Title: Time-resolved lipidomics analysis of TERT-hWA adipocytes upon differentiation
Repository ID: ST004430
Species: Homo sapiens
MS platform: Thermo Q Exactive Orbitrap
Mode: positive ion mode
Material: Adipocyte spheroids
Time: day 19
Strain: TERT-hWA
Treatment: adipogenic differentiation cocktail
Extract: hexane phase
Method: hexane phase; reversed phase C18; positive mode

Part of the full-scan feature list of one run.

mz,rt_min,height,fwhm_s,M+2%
820.7400,29.35,4.6e4,50,-
272.2224,29.35,4.1e4,13,-
261.2428,29.39,1.0e5,722,-
257.0998,29.39,6.8e4,401,-
379.2526,29.39,4.8e4,26,-
311.2947,29.39,4.5e4,56,-
736.5440,29.39,4.2e4,24,-
344.2279,29.43,1.1e5,1228,-
469.3935,29.43,9.9e4,991,-
585.4499,29.43,6.7e4,358,-
480.1585,29.43,6.3e4,593,-
437.3464,29.43,6.2e4,235,-
585.3762,29.43,5.2e4,100,-
551.8532,29.43,4.5e4,24,-
391.2582,29.43,4.4e4,34,-
275.2585,29.48,2.0e5,725,-
288.2254,29.48,9.8e4,501,-
363.3110,29.48,5.8e4,148,-
641.8384,29.48,5.6e4,63,-
295.2631,29.48,4.4e4,37,-
356.3890,29.48,4.3e4,13,-
429.3194,29.48,3.9e4,24,-
295.1894,29.48,3.9e4,34,-
260.1860,29.52,1.6e5,661,-
400.8280,29.52,9.8e4,647,-
498.4007,29.52,6.0e4,140,-
308.2073,29.52,5.8e4,583,-
284.2223,29.52,5.4e4,180,-
384.3472,29.52,5.0e4,108,-
271.1896,29.52,5.0e4,37,-
485.3595,29.52,4.9e4,74,-
553.1982,29.52,4.7e4,90,-
761.2212,29.52,4.5e4,29,-
606.7875,29.52,4.2e4,21,-
258.1704,29.57,5.7e4,100,-
468.8725,29.57,4.5e4,40,-
325.2924,29.61,4.7e4,26,-
458.8441,29.66,4.7e4,34,-
560.5214,29.70,5.3e4,40,-
454.2932,29.70,5.0e4,19,-
310.2006,29.70,4.8e4,50,-
628.4999,29.74,8.4e4,784,-
255.1208,29.74,6.2e4,574,-
604.7908,29.74,6.0e4,50,-
832.2414,29.74,4.7e4,13,-
289.2740,29.79,1.9e5,666,-
297.1688,29.79,5.7e4,382,-
297.2791,29.79,5.3e4,24,-
349.2369,29.79,5.2e4,129,-
363.2311,29.79,5.0e4,53,-
330.9002,29.83,1.9e5,432,-
339.1418,29.83,6.1e4,335,-
666.6880,29.83,4.7e4,40,-
478.9273,29.83,4.5e4,11,-
263.6846,29.83,4.3e4,29,-
364.2334,29.83,4.3e4,24,-
352.2480,29.88,1.3e5,653,-
359.8593,29.88,8.1e4,602,-
371.8849,29.88,6.9e4,203,-
366.2530,29.88,6.8e4,66,-
524.8346,29.88,6.7e4,311,-
702.5367,29.88,4.7e4,66,-
278.2693,29.92,5.5e4,82,-
305.1722,29.92,5.4e4,71,-
402.8248,29.97,9.9e4,637,-
356.3889,29.97,4.1e4,24,-
264.2537,30.01,1.8e5,722,-
317.1361,30.01,4.7e4,42,-
488.3955,30.01,4.3e4,34,-
341.1944,30.01,3.8e4,16,-
262.0506,30.05,1.9e5,361,-
311.1844,30.05,5.7e4,491,-
483.8656,30.05,5.4e4,24,-
374.3267,30.05,4.1e4,27,-
378.2128,30.10,5.8e4,321,-
273.9421,30.10,4.0e4,32,-
427.8471,30.23,9.2e4,639,-
538.8004,30.23,6.2e4,245,-
468.8726,30.23,5.4e4,74,-
274.8817,30.27,1.4e5,655,-
315.1498,30.32,6.0e4,364,-
432.2812,30.32,5.6e4,58,-
311.2946,30.32,5.3e4,87,-
410.9401,30.32,4.6e4,79,-
266.8500,30.32,4.4e4,18,-
527.4355,30.36,1.1e5,728,-
288.1807,30.36,6.7e4,582,-
828.8106,30.36,5.2e4,21,-
389.1124,30.36,4.7e4,42,-
290.9524,30.36,4.5e4,26,-
761.2213,30.36,4.5e4,24,-
585.3763,30.36,4.5e4,18,-
736.5437,30.40,4.7e4,26,-
399.3473,30.40,4.1e4,26,-
478.9275,30.45,5.1e4,68,-
402.3582,30.45,4.7e4,89,-
256.0795,30.45,4.4e4,32,-
307.1892,30.45,3.9e4,42,-
751.5629,30.45,3.9e4,16,-
554.1767,30.49,1.1e5,1074,-
304.3001,30.49,5.4e4,66,-
538.1452,30.49,4.9e4,40,-
343.1732,30.49,4.7e4,37,-
293.1364,30.49,4.6e4,13,-
295.1895,30.54,4.2e4,16,-
306.9435,30.58,9.9e4,382,-
285.1313,30.58,8.9e4,588,-
507.8599,30.58,4.6e4,24,-
305.1724,30.58,4.6e4,26,-
269.2478,30.62,1.5e5,720,-
425.9069,30.62,7.0e4,440,-
335.2560,30.62,6.2e4,462,-
390.8560,30.62,5.0e4,50,-
309.1313,30.62,4.7e4,63,-
371.1015,30.62,4.2e4,24,-
276.8787,30.67,8.9e4,653,-
355.2820,30.67,5.9e4,32,-
429.8439,30.67,5.9e4,258,-
303.8976,30.67,4.5e4,53,-
293.8688,30.67,4.0e4,21,-
398.8880,30.71,1.8e5,435,-
332.9994,30.71,8.9e4,642,-
330.2642,30.71,4.9e4,47,-
415.3169,30.71,4.6e4,26,-
478.1789,30.76,7.4e4,655,-
498.4006,30.76,5.4e4,55,-
585.3761,30.76,4.8e4,24,-
377.2687,30.76,4.3e4,21,-
306.3006,30.80,1.8e5,722,-
468.8157,30.80,7.7e4,637,-
309.1677,30.80,5.6e4,255,-
702.5370,30.80,4.9e4,32,-
267.2687,30.80,4.0e4,13,-
571.4616,30.85,9.4e4,1023,-
268.1992,30.85,6.2e4,187,-
483.8658,30.85,4.9e4,18,-
345.8979,30.85,4.8e4,50,-
493.8944,30.89,6.6e4,123,-
258.2069,30.89,4.5e4,13,-
302.1965,30.93,1.7e5,733,-
341.1575,30.93,6.6e4,561,-
606.7878,30.93,5.2e4,42,-
363.2314,30.93,4.7e4,45,-
267.1576,30.98,1.1e5,661,-
311.1470,30.98,9.4e4,623,-
534.8633,31.02,1.2e5,266,-
441.7885,31.02,1.1e5,152,-
485.3598,31.02,5.6e4,68,-
454.2935,31.02,5.0e4,21,-
601.4721,31.02,4.9e4,18,-
385.1843,31.02,4.6e4,97,-
338.2323,31.06,7.5e4,525,-
304.3002,31.06,5.1e4,29,-
497.8314,31.06,5.0e4,87,-
325.2927,31.06,4.7e4,21,-
291.1941,31.06,4.1e4,13,-
385.2354,31.11,7.9e4,634,-
615.4881,31.11,6.7e4,696,-
356.3890,31.11,5.1e4,66,-
309.1313,31.11,4.6e4,58,-
369.1892,31.11,4.5e4,29,-
394.3014,31.15,7.6e4,311,-
265.1420,31.15,7.3e4,639,-
536.8035,31.15,7.3e4,250,-
674.7750,31.15,4.7e4,24,-
391.1077,31.19,9.3e4,626,-
429.2617,31.19,7.7e4,623,-
488.3955,31.19,4.0e4,26,-
305.2529,31.24,1.5e5,424,-
285.9648,31.24,8.5e4,472,-
493.4449,31.24,5.2e4,18,-
327.1418,31.28,8.2e4,604,-
321.2057,31.28,5.8e4,488,-
553.1986,31.28,4.5e4,84,-
257.2114,31.28,4.5e4,26,-
422.2903,31.32,5.4e4,97,-
777.8129,31.32,5.3e4,37,-
507.8599,31.32,5.0e4,31,-
343.1732,31.32,4.8e4,18,-
555.1777,31.32,4.2e4,13,-
363.3109,31.37,5.0e4,58,-
267.2687,31.37,4.5e4,21,-
666.6881,31.37,4.3e4,26,-
381.1890,31.37,3.9e4,21,-
342.8691,31.41,2.2e5,663,-
344.8661,31.41,1.4e5,655,-
279.1797,31.41,1.2e5,1112,-
377.3267,31.41,7.0e4,610,-
385.1544,31.41,6.8e4,263,-
520.4372,31.41,5.1e4,47,-
738.8254,31.41,4.5e4,13,-
300.2171,31.41,4.1e4,16,-
761.2217,31.41,4.0e4,34,-
400.8847,31.46,6.6e4,411,-
604.7905,31.46,5.8e4,123,-
257.1749,31.46,5.5e4,105,-
322.1865,31.46,5.4e4,63,-
368.2645,31.46,4.9e4,47,-
322.8687,31.46,4.8e4,29,-
588.5530,31.50,6.4e4,213,-
